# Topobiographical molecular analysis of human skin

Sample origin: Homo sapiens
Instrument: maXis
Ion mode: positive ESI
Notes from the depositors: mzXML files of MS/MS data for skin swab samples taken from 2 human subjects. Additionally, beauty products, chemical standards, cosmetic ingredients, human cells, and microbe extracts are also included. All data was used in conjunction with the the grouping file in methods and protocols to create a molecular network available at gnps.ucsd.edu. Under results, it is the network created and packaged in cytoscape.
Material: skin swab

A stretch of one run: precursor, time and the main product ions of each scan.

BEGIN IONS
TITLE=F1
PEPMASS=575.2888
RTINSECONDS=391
575.2828 100
455.3346 5
471.3221 5
163.0748 4
142.9373 4
456.3334 4
149.0601 4
105.0346 3
495.3285 3
239.0859 3
472.3450 2
494.3091 2
573.4051 2
280.1107 2
411.3097 2
496.4192 2
269.2401 2
325.2290 2
365.2207 2
341.0950 2
155.0938 2
193.0877 2
196.0253 2
119.0874 2
287.1384 2
186.1091 2
491.3315 2
492.3318 2
END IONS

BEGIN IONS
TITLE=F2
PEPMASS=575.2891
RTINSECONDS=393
575.2823 100
455.3356 8
495.3888 6
337.1052 6
149.0576 5
456.3401 5
163.0735 5
239.0804 4
496.4220 4
142.9384 4
361.1946 4
105.0344 4
572.4704 4
133.0831 4
177.1093 4
572.3770 3
537.3375 3
195.0618 3
283.1133 3
241.0941 3
276.1581 3
495.3183 3
380.1811 3
536.3608 3
544.3377 3
232.0625 3
295.1967 3
573.3823 3
END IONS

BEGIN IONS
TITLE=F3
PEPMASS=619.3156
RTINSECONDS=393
619.3086 100
499.3600 17
500.3596 9
142.9390 4
195.0603 4
239.0791 4
515.3501 4
320.2288 3
177.1093 3
243.1168 3
540.3585 3
539.3501 2
415.2119 2
473.3273 2
547.3151 2
192.0937 2
202.9849 2
309.9488 2
490.3003 2
617.2974 2
283.1142 2
309.1247 2
97.0967 2
131.0113 2
281.2395 2
317.2138 2
464.9792 2
540.4594 2
END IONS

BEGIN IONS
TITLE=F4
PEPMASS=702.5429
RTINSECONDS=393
702.5339 100
685.5126 24
269.2448 15
133.0860 14
700.5217 13
686.5052 12
175.1287 12
281.2457 12
337.1139 12
698.9277 12
241.2035 9
276.1496 9
365.1344 9
168.1038 8
221.1421 8
226.1404 8
539.3811 8
333.9455 8
299.1690 8
396.1955 8
597.3787 8
117.0920 7
232.1322 7
678.3253 7
269.1409 7
283.2584 7
605.4169 7
634.4445 7
END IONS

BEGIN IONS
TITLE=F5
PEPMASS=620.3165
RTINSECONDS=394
620.3106 100
499.3596 48
142.9371 22
239.0871 18
500.3633 14
455.3187 14
265.1036 13
539.3454 13
319.2191 11
131.0066 10
116.0808 10
231.2092 10
309.1229 9
540.3651 9
317.2094 9
322.2399 9
407.2625 8
287.1419 8
501.3623 8
269.2441 8
144.9289 7
515.3510 7
155.0617 7
399.6896 7
226.2271 7
472.7454 7
327.1968 7
331.1732 7
END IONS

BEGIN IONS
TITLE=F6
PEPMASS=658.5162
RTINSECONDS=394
561.3969 100
658.5083 59
562.4052 32
641.4847 22
543.3845 21
579.3706 12
207.1301 11
642.4890 11
221.1411 9
563.4014 9
171.0795 8
298.6878 8
127.0045 7
133.0873 7
235.1529 7
251.1665 7
269.2486 7
621.4090 7
129.0697 7
145.0151 7
238.1686 7
241.1788 7
397.2251 7
453.3041 7
634.4044 7
637.4075 7
219.2102 7
237.0653 7
END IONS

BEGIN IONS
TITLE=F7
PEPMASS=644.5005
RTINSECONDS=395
644.4927 100
561.3950 35
627.4654 35
562.3971 26
628.4682 16
177.1096 10
301.2745 10
133.0842 9
257.2452 7
629.4728 5
309.1926 5
459.2774 5
563.3997 4
353.2173 4
637.9387 4
221.1343 4
641.4780 4
642.4839 4
460.2879 3
365.1333 3
342.7662 3
147.1127 3
310.1954 3
193.0676 3
335.2037 3
548.3340 3
141.1128 3
324.1936 3
END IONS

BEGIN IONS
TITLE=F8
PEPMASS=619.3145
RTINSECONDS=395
619.3093 100
539.4101 17
499.3593 16
133.0844 10
615.4789 10
540.4154 9
500.3560 9
301.2726 8
599.4645 8
617.3989 7
177.1175 7
232.1260 6
471.3284 6
239.0825 6
306.1974 6
257.2439 5
269.2525 5
309.1267 5
327.1992 5
177.0836 5
107.0836 5
169.1916 5
201.1027 5
239.2313 5
283.1111 5
361.2021 5
473.2252 5
519.1650 5
END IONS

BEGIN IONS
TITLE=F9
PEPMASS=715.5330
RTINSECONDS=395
715.5343 100
157.1214 58
215.1622 44
133.0860 44
697.5106 42
273.2042 36
301.2713 33
216.1665 32
353.2187 27
357.2079 26
677.4404 26
699.4922 26
698.5105 24
395.2436 22
407.3013 22
177.1154 21
233.1801 21
199.1228 21
213.2218 21
227.1287 20
99.0439 19
256.1631 19
155.0988 18
213.1215 18
228.2079 18
309.1811 18
340.6970 18
602.3647 18
END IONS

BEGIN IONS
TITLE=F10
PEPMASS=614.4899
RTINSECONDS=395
614.4813 100
597.4514 42
231.1939 15
173.1534 14
221.1365 13
177.1141 10
598.4605 10
337.0992 9
174.1591 9
539.4084 8
399.3626 7
612.4511 6
291.1830 6
509.3949 6
117.0923 6
415.2542 6
161.1144 5
211.1379 5
269.2499 5
309.2211 5
466.2361 5
552.8639 5
612.3356 5
102.0622 5
128.1520 5
133.0159 5
175.1313 5
234.1569 5
END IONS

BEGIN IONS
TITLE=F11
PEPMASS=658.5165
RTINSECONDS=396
658.5081 100
561.3951 38
641.4816 21
642.4891 10
562.4005 9
133.0850 8
563.3951 6
353.2067 6
543.3805 5
583.4282 5
271.2608 4
365.1334 4
459.2814 4
239.0819 3
315.2867 3
189.0458 3
578.3751 3
177.1134 3
642.3810 3
102.0682 3
134.0935 3
155.0938 3
270.9212 3
656.1298 3
113.1302 2
124.0774 2
251.0856 2
269.1277 2
END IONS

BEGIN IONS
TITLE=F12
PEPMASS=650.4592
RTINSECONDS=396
650.4512 100
337.0976 8
647.5036 8
415.3291 6
630.4711 5
124.0818 5
221.1461 4
236.1507 4
344.1662 4
111.0701 4
648.9240 4
402.2691 4
411.2227 4
444.9219 4
547.3287 4
561.3574 4
175.0917 4
244.8264 4
539.2884 4
155.0690 3
277.2176 3
288.1646 3
316.1749 3
448.3294 3
106.0696 3
109.0988 3
243.2114 3
429.9322 3
END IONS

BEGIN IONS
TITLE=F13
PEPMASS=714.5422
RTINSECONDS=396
714.5316 100
157.1203 21
215.1615 20
255.2278 12
338.1110 12
371.2509 11
677.4393 11
697.5123 11
699.4861 10
269.7216 10
316.7868 10
117.0905 9
199.0918 9
209.7966 9
426.2465 9
711.4447 9
175.1318 9
232.1312 9
169.1062 8
421.2902 8
532.5870 8
711.4657 8
187.1139 8
226.2060 8
125.0559 8
135.1199 8
523.7640 8
633.1577 8
END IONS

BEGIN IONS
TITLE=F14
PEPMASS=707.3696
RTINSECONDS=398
707.3610 100
587.4050 23
627.4670 22
365.1333 14
704.5510 13
177.1085 12
607.4322 11
589.4061 9
606.4236 9
705.4428 8
331.1717 7
704.4253 7
117.0919 7
588.4113 7
605.4171 7
703.5005 7
486.2801 6
189.0908 6
301.2632 6
366.1378 6
686.4580 6
703.5380 6
261.2090 6
233.1813 6
281.2674 6
340.1870 6
133.0854 5
119.0903 5
END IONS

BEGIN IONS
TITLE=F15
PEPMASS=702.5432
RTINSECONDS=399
702.5334 100
685.5020 18
301.2081 12
503.2991 10
605.4285 10
686.5053 9
133.0849 9
97.1045 7
353.2147 7
365.1325 7
606.4454 6
265.1644 6
275.9215 6
300.1807 6
690.9294 6
199.1246 6
590.3609 6
107.0835 5
309.1825 5
437.3721 5
506.8044 5
691.1542 5
225.0622 5
239.2343 5
243.0905 5
243.1649 5
251.0812 5
281.2508 5
END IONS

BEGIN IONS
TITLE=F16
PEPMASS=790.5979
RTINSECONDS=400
790.5862 100
693.4692 11
773.5595 10
774.5657 7
694.4764 6
785.4886 4
315.2860 4
301.1943 4
292.1949 3
178.9990 3
209.1435 3
251.0845 3
263.0534 3
319.2972 3
387.2357 3
221.1513 3
191.1057 2
243.1247 2
306.2940 2
311.2100 2
351.9703 2
540.6191 2
688.5381 2
133.0753 2
191.0260 2
220.1295 2
230.1432 2
284.2618 2
END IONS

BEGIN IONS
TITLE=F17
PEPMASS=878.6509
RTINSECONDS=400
878.6391 100
781.5318 14
782.5350 10
283.2613 8
341.2657 6
875.5259 6
594.5197 5
777.5905 5
121.1035 5
232.1987 5
479.7915 5
862.6132 5
872.0922 5
89.0711 5
197.0047 5
283.1445 5
291.2576 5
479.2429 5
133.0844 4
481.2515 4
851.3737 4
230.0497 4
346.2349 4
493.3336 4
641.3990 4
836.3404 4
593.2697 4
722.3366 4
END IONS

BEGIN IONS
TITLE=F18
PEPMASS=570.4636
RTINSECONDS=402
570.4561 100
553.4310 62
371.2270 20
554.4348 19
133.0844 16
555.4344 12
177.1115 9
221.1351 9
568.4420 9
310.1868 8
321.2400 7
372.2267 7
271.2607 7
284.2698 6
267.2686 6
272.7439 5
297.2401 5
474.2725 5
255.2246 5
315.2850 5
496.8107 5
561.8713 5
184.1183 5
535.4726 5
97.1065 5
122.0615 5
183.0865 5
200.1566 5
END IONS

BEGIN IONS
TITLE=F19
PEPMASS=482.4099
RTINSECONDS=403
465.3765 100
283.1748 42
482.4028 23
466.3809 21
133.0834 16
177.1119 12
467.3832 11
271.2613 10
221.1354 8
178.1209 7
399.3047 6
284.1759 6
195.1284 6
107.0857 6
146.1137 5
315.2852 5
243.1496 5
480.3363 5
228.1450 4
421.3605 4
234.9975 4
134.0844 4
309.1723 4
441.2646 4
479.2954 4
189.0336 4
378.3246 4
441.8328 4
END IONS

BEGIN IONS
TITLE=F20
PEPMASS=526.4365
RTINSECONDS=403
509.4032 100
526.4288 74
327.1992 51
510.4066 28
177.1118 16
133.0866 15
183.2094 15
221.1332 12
315.2869 12
245.1534 11
239.1448 11
469.3327 8
143.0855 7
255.2267 7
511.4117 7
93.0704 6
345.2554 6
105.0675 6
173.1558 6
233.1481 6
370.2574 6
313.2122 6
141.1105 5
153.1293 5
257.1456 5
219.1244 5
233.1177 5
524.3738 5
END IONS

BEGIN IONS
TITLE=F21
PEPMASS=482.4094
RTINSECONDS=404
465.3781 100
283.1735 68
482.4051 36
177.1107 19
466.3807 19
133.0857 12
284.1784 10
265.1598 9
221.1356 8
99.0439 7
239.1462 7
195.1222 5
480.3415 5
399.3039 4
480.4102 4
117.0953 4
449.8170 4
243.1527 4
119.0925 4
117.0618 4
134.0820 4
263.1374 3
286.2880 3
128.1542 3
206.0071 3
128.9861 3
131.0695 3
142.0686 3
END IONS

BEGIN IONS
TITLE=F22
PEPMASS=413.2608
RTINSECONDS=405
333.2989 100
151.0959 59
227.2329 14
183.2064 13
411.3429 12
334.2986 12
413.2646 12
163.1156 11
344.2439 11
157.0859 10
198.9994 10
231.1729 10
380.3458 10
175.1445 9
308.2430 9
159.0882 9
177.0863 9
271.1440 9
273.1709 9
343.2339 9
115.0507 8
119.0850 8
168.1485 8
187.1005 8
368.2225 8
377.1908 8
397.3083 8
105.0320 8
END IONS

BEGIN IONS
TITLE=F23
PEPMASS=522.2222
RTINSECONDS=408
509.4015 100
327.1973 49
133.0878 32
121.0992 31
149.0913 23
133.0847 22
315.2839 20
255.2287 19
143.1046 19
189.1210 18
241.1911 18
209.1534 16
107.0857 14
244.1582 14
505.3436 14
118.0728 14
233.2209 14
105.0341 13
117.0898 13
147.0464 13
205.1889 13
219.1690 13
423.3579 13
123.1160 12
145.0678 12
185.0096 12
225.0445 12
241.1634 12
END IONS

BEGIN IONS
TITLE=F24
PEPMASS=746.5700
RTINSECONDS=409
746.5619 100
729.5307 22
283.2614 8
730.5348 5
738.9921 5
743.5195 4
284.2670 4
315.2862 4
265.1626 4
177.1083 4
175.1313 4
133.0870 4
740.4884 4
739.5009 4
741.4521 4
287.1498 4
741.9497 4
221.1374 3
227.1341 3
731.5466 3
237.1541 3
459.2693 3
279.0912 3
462.7526 3
477.2257 3
547.3284 3
584.0038 3
744.4529 3
END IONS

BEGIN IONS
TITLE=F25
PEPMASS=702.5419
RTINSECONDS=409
702.5355 100
685.5134 15
281.2434 10
686.5122 7
283.2598 6
361.1997 6
133.0847 6
221.1372 4
697.4398 3
282.2398 3
687.5197 3
282.2610 3
353.2038 3
265.1634 3
233.1450 3
395.1752 3
315.2249 3
503.3058 3
581.0096 2
525.2905 2
698.9540 2
272.2681 2
421.2783 2
596.0286 2
697.9471 2
118.0966 2
212.1648 2
240.0747 2
END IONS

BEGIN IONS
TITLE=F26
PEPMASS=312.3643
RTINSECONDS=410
312.3616 100
149.0609 6
271.2635 3
294.1411 2
199.0948 2
114.0951 2
139.1102 2
243.0349 2
279.2307 1
123.1163 1
148.1732 1
110.1001 1
205.1861 1
289.2728 1
127.9810 1
151.1111 1
161.0981 1
209.1120 1
217.1603 1
233.2148 1
275.1626 1
105.0320 1
293.2050 1
268.2644 1
END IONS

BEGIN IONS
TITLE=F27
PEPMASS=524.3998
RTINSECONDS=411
327.2003 100
509.4019 98
510.4063 28
177.1116 25
133.0855 23
328.2024 20
283.1757 17
489.3543 17
147.1133 15
131.0854 13
309.1900 13
221.1357 12
219.1733 12
227.2345 11
227.1640 10
137.0915 10
521.2216 10
95.0894 8
139.0492 8
149.1281 7
209.1235 7
239.1470 7
119.0839 7
265.1635 7
511.4027 7
157.1037 7
201.1733 7
203.1776 7
END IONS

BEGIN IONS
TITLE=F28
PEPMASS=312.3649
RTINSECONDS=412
312.3613 100
297.2531 4
149.0585 3
200.0103 2
214.0193 2
125.0938 2
135.0437 2
141.0656 2
105.0314 2
150.9645 2
177.1683 2
163.1435 2
271.2677 2
212.0344 2
288.1107 2
139.0773 2
181.1627 2
192.9819 2
233.2239 2
257.1920 2
265.2540 2
279.1010 2
END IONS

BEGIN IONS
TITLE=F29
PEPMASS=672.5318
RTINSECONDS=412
672.5234 100
231.1911 23
173.1513 18
655.4977 16
553.3832 15
281.2477 15
115.1104 11
283.2674 11
365.1330 10
656.4998 10
175.1310 10
289.2355 8
115.0463 8
297.1572 8
141.1057 8
353.1789 8
397.2289 8
459.3010 8
670.4277 8
116.1186 8
647.4504 8
408.2448 7
654.6692 7
669.4338 7
300.2497 7
565.3639 7
127.0762 7
199.1256 7
END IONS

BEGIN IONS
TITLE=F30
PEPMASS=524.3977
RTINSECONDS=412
509.4037 100
327.2006 49
510.4079 31
133.0848 19
177.1112 16
145.1200 15
315.2873 12
283.1734 12
328.2053 10
400.3240 9
189.1607 9
177.1618 8
271.2627 8
107.0847 7
109.0636 6
195.1728 6
239.1483 6
309.1892 6
489.3552 6
191.1370 6
105.0748 6
183.2068 6
421.3475 6
285.1794 6
135.1162 5
179.1467 5
521.3413 5
110.1021 5
END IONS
